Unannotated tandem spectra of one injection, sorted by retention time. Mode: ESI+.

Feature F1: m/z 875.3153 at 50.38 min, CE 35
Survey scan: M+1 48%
311.1881 5
322.0376 6
385.4268 12
408.9523 5
519.5622 4
565.4532 79
581.3637 5
599.1747 8
651.6091 5
654.7545 5
669.5074 12
683.3702 6
712.3746 10
727.1696 6
745.3549 100
746.5864 6
753.1832 8
813.4354 14
814.0496 5
831.3577 8
856.6357 22
857.3001 13

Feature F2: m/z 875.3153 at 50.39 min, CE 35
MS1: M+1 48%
384.2299 7
385.3089 19
435.3444 7
476.1422 7
565.3025 71
566.8418 28
598.3879 7
634.4038 7
648.4218 7
656.5119 7
683.3428 18
696.2414 16
728.5050 22
740.3808 10
743.0159 19
745.3807 100
746.4522 55
800.3962 19
856.7856 25
857.7806 23
858.4197 34
859.1630 31

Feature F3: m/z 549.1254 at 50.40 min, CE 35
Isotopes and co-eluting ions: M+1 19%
301.1138 100
463.0710 28
505.1988 6
531.0365 5

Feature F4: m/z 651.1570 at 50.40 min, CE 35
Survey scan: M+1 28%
271.1106 100
272.1163 16
433.1336 5
519.1725 66
520.2504 18
565.1523 6

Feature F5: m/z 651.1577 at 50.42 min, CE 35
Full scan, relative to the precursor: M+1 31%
271.1182 100
433.1769 6
519.1464 68
565.1640 6

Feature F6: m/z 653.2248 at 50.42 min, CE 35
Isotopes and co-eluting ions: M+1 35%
271.0809 98
272.0930 100
273.0551 18
311.2167 6
313.1572 10
323.2201 13
325.2894 6
434.3654 6
476.2791 4
519.2681 29
520.1895 94
521.1671 31
566.2294 9
599.1730 4
605.2243 4
623.0864 11
635.3175 7

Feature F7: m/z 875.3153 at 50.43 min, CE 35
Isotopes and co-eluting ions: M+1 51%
493.3031 9
520.4933 8
564.2163 10
565.4896 69
566.4715 30
583.3983 12
595.3643 8
598.3614 7
695.5542 15
696.1600 13
699.5087 11
704.1340 11
711.4183 8
728.3787 18
745.5598 100
746.4060 61
747.5533 13
769.1418 14
781.9293 8
785.6773 12
831.9363 25
858.3417 48

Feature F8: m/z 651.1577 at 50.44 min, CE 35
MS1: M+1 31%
271.1053 100
272.1829 13
433.1173 4
475.1418 4
519.1719 70
520.1690 14
565.1268 7

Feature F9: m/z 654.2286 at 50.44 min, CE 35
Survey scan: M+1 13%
271.1475 98
272.1519 92
273.1342 66
274.1186 34
295.0356 25
311.2402 30
312.3312 11
313.1562 10
314.1589 16
323.2606 35
324.3018 19
450.2889 11
520.1387 33
521.1996 96
522.2292 100
568.6358 15
588.3858 28
606.3193 14
623.2119 12
624.2899 27
635.2508 20
636.1782 41

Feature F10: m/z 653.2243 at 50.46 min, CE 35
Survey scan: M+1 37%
271.0980 94
272.0373 100
273.1432 14
291.2234 5
295.1591 10
311.1629 8
313.1352 14
323.1826 24
325.2579 10
401.2497 6
419.2649 5
434.1969 6
519.1509 31
520.1479 99
521.2177 25
566.1560 10
587.2897 5
605.3263 7
617.2059 8
623.2856 13
634.8688 8
635.4927 7

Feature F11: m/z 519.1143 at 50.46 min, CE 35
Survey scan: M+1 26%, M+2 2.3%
271.0594 100
433.1796 5

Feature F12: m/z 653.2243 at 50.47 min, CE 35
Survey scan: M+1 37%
271.1286 100
272.0960 72
273.1295 38
274.2037 10
291.1124 10
295.2489 6
311.1490 7
313.1774 19
323.0999 14
325.2662 11
520.2635 21
521.2562 51
522.3131 39
567.1199 6
568.1674 8
580.4661 10
605.1124 7
621.4814 9
623.1939 17
624.0372 17
635.2714 21
636.2036 21

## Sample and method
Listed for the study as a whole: Petroselinum crispum, blank sample
Mass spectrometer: LTQ-FT (Thermo Fisher Scientific)
Sample: organism: Petroselinum crispum; treatment: cultivation shelf grown, 15N labeled; cultivar: Paramount
Data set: LC-MS analysis of parsley
